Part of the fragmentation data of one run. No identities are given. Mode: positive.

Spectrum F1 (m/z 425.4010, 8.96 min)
mass, Abundance
173.073, 8
177.163, 6
213.123, 4
215.137, 4
225.144, 4
227.055, 4
243.091, 6
261.127, 16
265.149, 4
283.124, 8
297.094, 4
299.071, 5
301.106, 7
319.226, 5
323.227, 4
337.142, 13
355.146, 10
377.289, 5
379.263, 12
389.296, 26
390.234, 10
395.254, 6
405.270, 6
406.307, 35
407.269, 100
408.342, 27
409.270, 12
411.256, 4

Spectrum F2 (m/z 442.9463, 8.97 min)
mass, Abundance
205.139, 6
261.116, 6
283.171, 6
285.145, 6
297.057, 5
301.182, 5
315.223, 6
319.181, 6
337.263, 7
339.224, 7
341.214, 8
343.201, 4
353.154, 14
355.161, 6
371.193, 5
387.234, 15
388.242, 6
389.309, 5
395.276, 10
397.270, 9
405.233, 40
406.276, 16
407.274, 42
408.223, 8
423.269, 84
424.308, 32
425.263, 100
426.245, 24

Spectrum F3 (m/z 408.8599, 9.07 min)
mass, Abundance
201.105, 6
215.141, 4
219.131, 6
223.154, 14
227.124, 4
239.157, 6
247.162, 7
249.135, 4
265.191, 6
267.161, 11
279.172, 6
295.176, 4
303.198, 7
307.188, 6
319.247, 4
321.159, 8
337.184, 4
339.197, 4
363.305, 6
371.300, 3
373.290, 100
374.290, 14
379.293, 4
381.265, 5
389.267, 25
390.238, 9
391.255, 79
392.273, 15

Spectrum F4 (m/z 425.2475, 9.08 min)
mass, Abundance
165.210, 9
173.074, 11
191.068, 8
245.128, 8
249.125, 15
267.159, 14
281.117, 7
283.139, 8
284.183, 9
285.135, 11
295.177, 7
297.148, 8
299.073, 8
323.183, 9
325.217, 9
337.185, 13
353.194, 15
361.187, 8
379.187, 22
381.363, 11
387.280, 20
389.243, 34
390.228, 11
395.225, 22
405.268, 59
406.232, 39
407.259, 100
408.278, 25

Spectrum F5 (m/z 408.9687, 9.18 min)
mass, Abundance
165.148, 6
209.111, 7
215.119, 7
223.100, 13
225.174, 7
229.129, 7
239.180, 14
241.103, 11
247.080, 9
251.126, 9
265.167, 13
279.174, 8
289.116, 7
293.224, 13
307.215, 7
309.213, 8
319.157, 8
321.175, 12
325.154, 7
337.227, 15
371.257, 11
373.249, 81
379.344, 9
381.267, 13
389.225, 55
390.250, 21
391.251, 100
392.287, 15

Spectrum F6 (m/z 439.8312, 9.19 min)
mass, Abundance
161.088, 100
162.075, 10
263.085, 3
275.162, 4
279.211, 17
281.152, 6
287.108, 5
387.205, 3
393.234, 5
395.232, 4
403.161, 4
404.210, 4
405.246, 8
421.194, 13
422.257, 9
423.276, 20

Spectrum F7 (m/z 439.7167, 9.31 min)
mass, Abundance
161.101, 57
189.090, 9
239.195, 9
245.109, 13
255.152, 12
259.138, 10
271.109, 9
279.229, 12
281.084, 10
283.238, 14
287.209, 9
299.128, 14
305.147, 10
317.113, 10
333.236, 9
339.137, 13
351.090, 11
369.202, 14
375.257, 11
393.242, 13
395.253, 13
403.264, 27
404.223, 13
405.243, 28
420.253, 22
421.224, 100
422.276, 40
423.289, 70

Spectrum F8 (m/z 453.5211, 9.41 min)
mass, Abundance
134.093, 3
175.109, 100
176.033, 12
199.240, 4
229.205, 4
279.235, 7
339.126, 3
391.190, 6
393.190, 5
394.149, 3
409.164, 5
434.322, 8
435.227, 14
436.308, 17
437.286, 12

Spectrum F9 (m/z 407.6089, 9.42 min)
mass, Abundance
201.115, 8
209.091, 6
261.124, 5
279.117, 7
291.171, 6
293.191, 8
301.164, 11
302.159, 5
305.167, 8
307.186, 6
309.100, 5
317.189, 9
319.137, 15
321.178, 5
323.241, 10
333.154, 6
335.279, 9
337.181, 25
338.176, 6
361.282, 8
371.242, 14
372.235, 5
379.264, 19
380.293, 9
388.252, 14
389.241, 100
390.243, 31
391.326, 8

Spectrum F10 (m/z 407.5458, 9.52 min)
mass, Abundance
225.138, 5
237.133, 4
239.078, 5
245.071, 5
263.177, 5
265.131, 5
279.199, 4
281.153, 5
283.163, 8
287.225, 5
291.185, 5
301.154, 15
305.126, 4
319.163, 10
323.199, 9
337.136, 8
347.201, 7
349.220, 4
361.217, 14
362.216, 4
371.244, 32
372.215, 12
379.289, 34
380.241, 7
388.125, 5
389.250, 100
390.253, 26
391.180, 5

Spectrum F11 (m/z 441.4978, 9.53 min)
mass, Abundance
161.067, 5
181.166, 5
199.107, 9
209.069, 5
217.125, 6
227.109, 8
268.023, 6
299.173, 5
311.214, 6
313.275, 6
341.101, 6
353.207, 6
357.159, 7
371.126, 6
377.248, 8
379.266, 7
380.252, 6
387.313, 7
395.276, 15
397.193, 6
404.211, 6
405.259, 37
406.241, 13
407.264, 10
422.236, 22
423.234, 100
424.272, 35
425.328, 9

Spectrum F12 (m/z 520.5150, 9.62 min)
mass, Abundance
184.013, 100
185.032, 6
502.262, 92
503.230, 20
504.213, 6

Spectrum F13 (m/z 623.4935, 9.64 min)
mass, Abundance
241.107, 4
295.067, 4
351.108, 10
369.108, 56
405.210, 7
406.161, 3
423.244, 100
424.283, 11
425.197, 3
441.210, 19
477.220, 45
478.193, 10
495.217, 40
496.253, 13
507.271, 7
551.211, 79
552.225, 18
553.162, 5
569.209, 72
570.248, 14
571.076, 4
604.205, 8
605.286, 3

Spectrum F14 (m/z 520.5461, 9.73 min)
mass, Abundance
184.021, 93
185.029, 3
337.110, 3
339.130, 3
365.138, 6
366.087, 3
403.241, 3
405.322, 8
409.298, 3
421.250, 3
423.310, 4
439.335, 5
459.275, 6
460.284, 6
473.177, 5
477.251, 4
483.222, 4
501.244, 14
502.309, 100
503.311, 41
504.258, 13

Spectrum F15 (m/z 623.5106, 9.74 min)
mass, Abundance
248.210, 19
268.132, 18
369.091, 43
370.174, 17
396.329, 13
423.201, 100
441.150, 19
467.178, 14
477.227, 79
478.321, 31
481.125, 20
495.199, 66
496.333, 18
551.223, 95
552.199, 33
553.184, 19
560.210, 18
564.176, 16
568.318, 17
569.142, 71
577.119, 14
587.268, 28
594.242, 14
595.713, 14
604.238, 29
605.290, 32
606.324, 23
607.182, 15

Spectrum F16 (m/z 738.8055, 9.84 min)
mass, Abundance
220.148, 4
324.167, 8
338.173, 12
435.319, 4
437.280, 3
440.296, 3
453.334, 4
465.329, 4
495.267, 3
523.264, 11
537.246, 9
541.239, 8
551.291, 25
552.282, 5
555.264, 10
609.299, 100
610.266, 33
611.237, 3
625.231, 16
626.358, 8
674.352, 98
675.327, 41
676.228, 6
702.599, 3
718.406, 4
719.489, 8
720.277, 6
721.428, 6

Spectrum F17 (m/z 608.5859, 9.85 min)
mass, Abundance
333.125, 29
361.176, 11
368.167, 83
369.205, 30
435.371, 14
453.187, 12
466.169, 12
467.303, 30
468.260, 16
477.225, 9
481.275, 23
493.108, 10
494.263, 33
495.248, 16
509.557, 11
519.241, 12
546.067, 11
547.260, 10
571.515, 13
572.356, 11
579.249, 11
580.325, 100
581.321, 28
589.270, 58
590.203, 37
590.414, 24
591.278, 38
592.257, 18

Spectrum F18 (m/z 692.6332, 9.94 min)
mass, Abundance
218.081, 10
248.071, 7
266.219, 3
336.158, 33
337.129, 7
348.120, 3
366.162, 97
367.168, 18
384.173, 8
449.226, 8
450.291, 4
479.243, 28
480.205, 6
577.222, 11
579.257, 100
580.216, 30
581.181, 4
673.297, 4

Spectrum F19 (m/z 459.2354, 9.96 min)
mass, Abundance
161.132, 5
217.149, 4
233.210, 11
259.154, 8
261.165, 100
262.231, 13
329.133, 4
387.137, 5
422.240, 4
423.296, 8
439.266, 7
440.300, 6
441.248, 12
442.272, 7

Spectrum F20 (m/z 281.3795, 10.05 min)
mass, Abundance
105.070, 9
107.093, 5
109.106, 44
111.085, 20
125.096, 31
127.044, 15
136.998, 11
139.097, 9
147.087, 5
150.178, 11
151.065, 12
152.897, 17
153.132, 20
154.053, 5
155.055, 12
159.147, 6
161.084, 7
167.037, 40
168.071, 100
169.118, 8
170.147, 5
171.147, 7
178.146, 7
191.084, 7
201.084, 9
208.147, 6
209.085, 9
221.241, 30

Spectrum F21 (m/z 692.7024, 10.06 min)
mass, Abundance
266.159, 6
336.165, 14
350.129, 8
366.199, 72
367.154, 10
368.189, 10
380.137, 7
385.157, 5
465.279, 9
479.239, 35
480.174, 6
481.260, 7
493.215, 11
578.265, 11
579.270, 100
580.230, 20
581.269, 15
592.282, 17
593.298, 14
631.318, 5
647.251, 6
657.317, 6
672.339, 7
673.182, 11
673.381, 5
674.317, 12
675.288, 12
676.280, 12

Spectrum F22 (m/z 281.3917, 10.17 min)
mass, Abundance
109.113, 100
111.020, 16
124.992, 35
137.069, 17
139.033, 14
148.072, 14
151.056, 26
152.979, 22
162.900, 19
163.093, 23
164.140, 49
167.968, 62
177.142, 23
180.020, 25
191.053, 14
207.223, 33
209.008, 22
210.171, 20
223.143, 39
235.155, 16
243.040, 15
243.289, 14
244.022, 17
245.178, 25
252.101, 22
261.252, 18
262.987, 34
263.716, 21

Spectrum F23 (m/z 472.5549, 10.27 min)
mass, Abundance
316.148, 13
453.293, 6
454.281, 100
455.260, 30
456.237, 5

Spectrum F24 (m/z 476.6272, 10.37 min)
mass, Abundance
179.019, 3
260.105, 5
303.177, 20
304.172, 7
313.215, 5
331.171, 14
333.131, 7
349.161, 7
411.074, 4
434.323, 3
439.245, 6
440.289, 23
441.322, 17
457.270, 43
457.882, 4
458.320, 100
459.292, 39

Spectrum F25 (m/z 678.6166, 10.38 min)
mass, Abundance
338.040, 3
451.239, 4
551.313, 3
565.277, 100
566.291, 29
567.301, 10
579.186, 3
606.260, 5
620.299, 13
660.387, 6

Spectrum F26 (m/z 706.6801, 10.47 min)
mass, Abundance
218.139, 3
248.070, 4
266.162, 4
350.136, 34
351.150, 4
366.117, 44
367.165, 13
368.207, 4
380.169, 35
381.151, 9
384.156, 3
398.188, 4
463.195, 7
479.198, 22
480.228, 4
493.358, 4
593.263, 100
594.273, 13
595.290, 4
606.309, 7
688.311, 4

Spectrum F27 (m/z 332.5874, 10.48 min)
mass, Abundance
240.260, 100
241.234, 11
296.337, 17
313.219, 3

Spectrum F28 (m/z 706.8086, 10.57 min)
mass, Abundance
232.077, 5
248.055, 4
252.090, 3
266.133, 4
350.174, 8
364.199, 17
366.149, 60
367.158, 13
368.229, 11
380.186, 13
381.128, 3
382.223, 6
384.117, 7
461.210, 4
477.303, 3
479.210, 30
480.268, 10
493.257, 10
507.115, 4
592.295, 18
593.245, 100
594.276, 28
595.271, 14
606.284, 6
607.250, 5
687.320, 5
689.475, 4
690.275, 7

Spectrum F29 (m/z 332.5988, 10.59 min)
mass, Abundance
115.041, 3
240.274, 100
241.217, 17
271.190, 4
296.337, 47
297.251, 6
313.221, 5

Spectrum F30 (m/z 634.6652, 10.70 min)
mass, Abundance
218.058, 6
308.107, 35
309.097, 10
322.210, 12
326.099, 3
336.126, 45
337.101, 8
354.158, 6
398.379, 7
407.170, 3
421.178, 22
422.170, 6
435.183, 9
439.220, 4
449.242, 9
450.273, 5
477.223, 3
521.247, 100
522.254, 18
535.206, 3
549.222, 33
550.251, 8
551.264, 4
616.297, 4
617.300, 4

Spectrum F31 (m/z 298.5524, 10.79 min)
mass, Abundance
173.928, 3
174.148, 45
181.053, 9
184.050, 4
201.084, 9
209.241, 7
210.022, 5
211.147, 9
235.052, 8
241.022, 20
243.147, 9
251.130, 19
254.990, 14
261.152, 15
263.303, 16
268.294, 12
270.302, 7
279.111, 100
279.959, 8
280.157, 4
281.303, 43
282.235, 29
283.997, 9

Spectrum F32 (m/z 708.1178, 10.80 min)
mass, Abundance
366.185, 6
380.166, 4
481.265, 4
575.293, 4
593.283, 23
594.304, 8
595.276, 100
596.293, 40
609.288, 10
706.338, 7

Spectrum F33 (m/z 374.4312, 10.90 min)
mass, Abundance
144.068, 6
170.050, 7
175.141, 18
177.147, 8
184.088, 4
200.040, 8
205.189, 5
346.204, 30
347.207, 6
356.204, 100
357.196, 24

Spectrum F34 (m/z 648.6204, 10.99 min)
mass, Abundance
218.065, 4
231.999, 4
236.130, 3
308.115, 9
309.070, 3
322.167, 29
323.067, 3
336.175, 33
337.182, 3
340.121, 6
350.130, 61
351.214, 12
354.137, 5
421.290, 8
422.230, 3
435.249, 47
436.217, 5
449.246, 15
463.223, 24
464.204, 4
535.228, 100
536.210, 27
537.268, 5
549.363, 6
563.277, 55
564.262, 15

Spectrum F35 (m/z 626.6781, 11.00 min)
mass, Abundance
186.104, 39
196.092, 87
197.108, 14
200.062, 14
210.145, 100
211.089, 12
214.083, 72
215.083, 9
228.071, 41
229.115, 7
399.208, 12
400.157, 6
401.280, 4
413.199, 30
414.207, 9
427.273, 7
432.166, 7
441.376, 8
458.843, 9
459.140, 6
485.257, 5
513.240, 77
514.093, 7
514.271, 11
541.353, 12
598.330, 39
599.338, 14
610.284, 4

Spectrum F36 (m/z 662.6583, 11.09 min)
mass, Abundance
218.080, 11
236.125, 4
336.148, 86
337.100, 17
338.138, 4
354.145, 9
449.234, 31
450.191, 7
549.242, 100
550.273, 25
551.266, 3

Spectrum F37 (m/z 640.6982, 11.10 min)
mass, Abundance
186.137, 8
196.109, 100
197.100, 13
214.101, 53
215.067, 5
314.165, 6
414.205, 5
427.223, 15
527.274, 36
528.289, 10
612.351, 10

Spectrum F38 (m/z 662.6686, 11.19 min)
mass, Abundance
218.025, 11
236.038, 4
336.156, 91
337.219, 16
354.143, 14
449.221, 33
450.193, 7
549.243, 100
550.229, 22
551.214, 5

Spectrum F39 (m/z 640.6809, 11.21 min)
mass, Abundance
186.075, 10
196.112, 100
197.126, 9
214.063, 47
215.062, 3
427.197, 27
428.211, 6
445.248, 4
527.267, 38
528.290, 12
612.300, 16

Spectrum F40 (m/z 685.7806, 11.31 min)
mass, Abundance
196.133, 12
214.120, 5
427.282, 4
612.310, 4
640.324, 100
641.305, 33
642.295, 7

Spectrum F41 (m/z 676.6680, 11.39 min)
mass, Abundance
218.073, 9
232.102, 5
336.160, 39
337.133, 5
350.168, 67
351.122, 13
354.220, 4
368.163, 9
449.215, 11
450.234, 4
463.274, 26
464.307, 6
563.281, 100
564.289, 26
565.290, 4

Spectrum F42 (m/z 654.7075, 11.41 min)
mass, Abundance
185.888, 3
186.114, 6
196.115, 100
197.142, 6
200.109, 4
210.150, 71
211.111, 8
214.108, 59
215.122, 7
228.172, 30
328.164, 7
427.226, 18
428.191, 7
441.264, 34
442.241, 7
459.199, 7
541.308, 73
542.303, 24
626.313, 25
627.341, 9

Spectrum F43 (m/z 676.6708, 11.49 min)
mass, Abundance
218.094, 6
232.140, 4
336.133, 25
337.186, 7
350.159, 74
351.178, 15
354.145, 4
368.241, 5
449.208, 10
463.280, 22
464.284, 3
563.255, 100
564.235, 19
565.282, 5

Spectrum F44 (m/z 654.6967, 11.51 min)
mass, Abundance
186.126, 4
196.120, 100
197.085, 12
210.132, 72
211.127, 7
214.137, 57
215.116, 6
228.069, 20
427.227, 16
428.183, 3
441.289, 31
442.312, 3
459.052, 3
541.286, 54
542.313, 15
543.255, 3
626.304, 27
627.108, 3

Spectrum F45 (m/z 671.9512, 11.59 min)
mass, Abundance
654.382, 100
655.319, 46
656.344, 10

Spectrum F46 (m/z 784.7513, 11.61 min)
mass, Abundance
234.130, 10
244.137, 42
245.160, 12
262.116, 100
263.122, 12
280.110, 4
362.143, 12
441.223, 5
495.110, 5
523.202, 27
524.216, 6
541.157, 17
542.143, 4
623.267, 8
756.389, 6

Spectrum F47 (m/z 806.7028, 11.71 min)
mass, Abundance
266.081, 11
284.128, 5
384.162, 85
385.156, 23
386.157, 4
402.134, 4
545.189, 39
546.188, 10
645.240, 100
646.198, 37
647.239, 7

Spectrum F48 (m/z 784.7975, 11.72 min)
mass, Abundance
233.968, 8
234.118, 4
244.112, 48
245.042, 9
262.086, 100
263.103, 12
362.192, 12
363.059, 4
495.119, 4
495.315, 4
523.162, 32
541.094, 11
541.808, 3
623.225, 16
756.223, 10
757.348, 3

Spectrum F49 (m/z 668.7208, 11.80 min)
mass, Abundance
186.178, 4
196.058, 45
197.129, 5
200.005, 12
210.132, 100
211.125, 7
214.058, 25
227.808, 8
228.114, 72
229.107, 11
282.142, 7
328.100, 8
329.183, 4
344.929, 3
441.307, 41
442.224, 7
444.212, 4
455.173, 9
456.186, 9
458.840, 4
459.103, 4
555.347, 53
556.283, 21
640.431, 33
641.358, 12

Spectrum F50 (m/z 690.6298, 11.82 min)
mass, Abundance
218.049, 4
232.107, 11
350.165, 74
351.166, 16
364.175, 35
365.204, 14
368.160, 6
463.217, 19
464.235, 5
477.284, 7
577.281, 100
578.238, 22
579.246, 4

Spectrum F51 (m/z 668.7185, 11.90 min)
mass, Abundance
196.100, 35
200.140, 8
210.134, 100
211.155, 10
214.117, 21
228.117, 39
229.081, 5
282.165, 4
441.216, 18
442.190, 8
455.287, 15
555.300, 46
556.268, 11
640.358, 15
641.337, 6

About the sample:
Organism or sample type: Fungi
Acquired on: amaZon X
Preparation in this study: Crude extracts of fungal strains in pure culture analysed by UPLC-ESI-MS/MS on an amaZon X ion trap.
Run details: setting: root endosphere isolate; material: crude extract of pure fungal culture; method: UPLC-ESI-MS/MS, amaZon X
Dataset: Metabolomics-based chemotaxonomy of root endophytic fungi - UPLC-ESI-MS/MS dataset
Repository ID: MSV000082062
